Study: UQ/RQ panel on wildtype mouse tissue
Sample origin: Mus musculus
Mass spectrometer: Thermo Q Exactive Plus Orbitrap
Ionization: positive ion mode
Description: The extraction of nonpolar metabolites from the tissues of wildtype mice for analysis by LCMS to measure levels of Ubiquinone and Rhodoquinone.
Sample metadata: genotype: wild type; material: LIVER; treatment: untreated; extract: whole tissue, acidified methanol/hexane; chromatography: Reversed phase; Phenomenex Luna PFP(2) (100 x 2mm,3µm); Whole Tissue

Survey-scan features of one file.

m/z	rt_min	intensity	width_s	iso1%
774.600	2.61	2.1e4	6	-
877.559	2.61	2.1e4	8	-
852.538	2.61	3.5e4	9	-
840.541	2.61	2.7e4	25	-
826.539	2.61	2.2e4	5	-
857.603	2.62	3.3e4	33	-
860.507	2.62	2.7e4	5	-
842.525	2.62	1.8e4	11	-
864.498	2.63	1.7e4	2	-
907.606	2.64	2.1e4	7	-
853.544	2.64	2.1e4	4	-
600.504	2.64	2.1e4	21	-
704.565	2.64	2.0e4	3	-
797.584	2.65	2.3e4	21	-
877.566	2.65	1.8e4	2	-
890.577	2.65	2.5e4	3	-
768.846	2.65	1.7e4	4	-
852.549	2.66	3.0e4	2	-
864.507	2.66	2.0e4	8	-
789.623	2.67	2.2e4	15	-
844.526	2.67	2.7e4	22	-
903.575	2.67	1.8e4	25	-
886.541	2.68	2.5e4	27	-
840.543	2.68	2.4e4	1	67
877.558	2.70	2.1e4	19	-
826.539	2.70	2.0e4	3	-
860.507	2.72	2.5e4	3	-
858.507	2.72	2.2e4	4	-
907.611	2.72	2.0e4	12	-
840.539	2.72	2.6e4	11	-
797.590	2.72	1.9e4	2	-
878.564	2.72	1.8e4	6	42
886.534	2.73	2.3e4	2	-
774.597	2.74	2.4e4	2	-
842.524	2.74	1.9e4	5	-
839.553	2.75	1.9e4	40	-
852.535	2.75	3.4e4	7	-
731.522	2.76	5.2e4	3	-
886.543	2.76	2.7e4	4	-
852.548	2.76	3.3e4	2	-
860.514	2.77	2.4e4	3	-
731.543	2.77	4.5e4	3	-
844.525	2.77	3.3e4	5	-
864.512	2.77	1.8e4	22	-
896.533	2.78	2.2e4	19	-
704.566	2.79	1.9e4	9	-
912.549	2.79	1.8e4	25	-
861.530	2.80	1.8e4	8	-
890.554	2.80	3.0e4	3	-
704.578	2.81	1.9e4	2	-
881.507	2.81	1.8e4	12	-
860.504	2.82	2.4e4	9	-
731.523	2.83	4.9e4	6	-
890.531	2.83	3.3e4	3	56
774.600	2.83	2.5e4	10	-
826.535	2.84	2.1e4	1	-
866.528	2.84	1.8e4	7	-
852.543	2.85	2.6e4	2	-
868.526	2.85	2.1e4	10	-
890.542	2.85	3.4e4	1	-
886.543	2.85	2.5e4	5	-
850.546	2.86	1.8e4	3	-
704.573	2.86	1.8e4	1	-
797.591	2.86	2.0e4	2	-
896.540	2.87	2.7e4	4	-
858.508	2.87	1.9e4	1	-
881.500	2.88	1.8e4	3	-
897.523	2.88	1.8e4	7	-
861.535	2.88	2.0e4	20	-
704.562	2.89	1.8e4	1	-
842.530	2.90	1.8e4	17	58
840.547	2.90	2.4e4	2	-
816.550	2.91	2.6e4	10	-
858.508	2.91	2.1e4	3	-
874.531	2.91	2.0e4	9	-
852.542	2.91	2.7e4	6	-
907.609	2.92	1.8e4	2	-
840.532	2.93	2.1e4	3	63
868.533	2.94	2.2e4	4	52
731.523	2.94	4.9e4	5	-
907.504	2.94	1.9e4	4	80
797.582	2.95	2.2e4	55	-
878.572	2.96	2.2e4	3	49
908.498	2.96	1.7e4	5	-
815.546	2.97	2.1e4	4	-
896.547	2.97	2.6e4	5	-
907.618	2.98	1.7e4	3	-
903.573	2.98	1.8e4	11	-
852.546	2.99	2.4e4	13	-
731.544	2.99	3.3e4	2	-
868.526	2.99	2.3e4	1	-
884.526	2.99	2.0e4	22	-
807.260	2.99	2.0e4	3	-
797.589	2.99	1.9e4	2	-
704.577	3.00	1.9e4	5	-
815.556	3.00	2.1e4	5	-
846.525	3.02	1.8e4	6	-
881.510	3.05	1.9e4	21	-
907.502	3.05	1.9e4	5	-
857.580	3.08	2.2e4	8	-
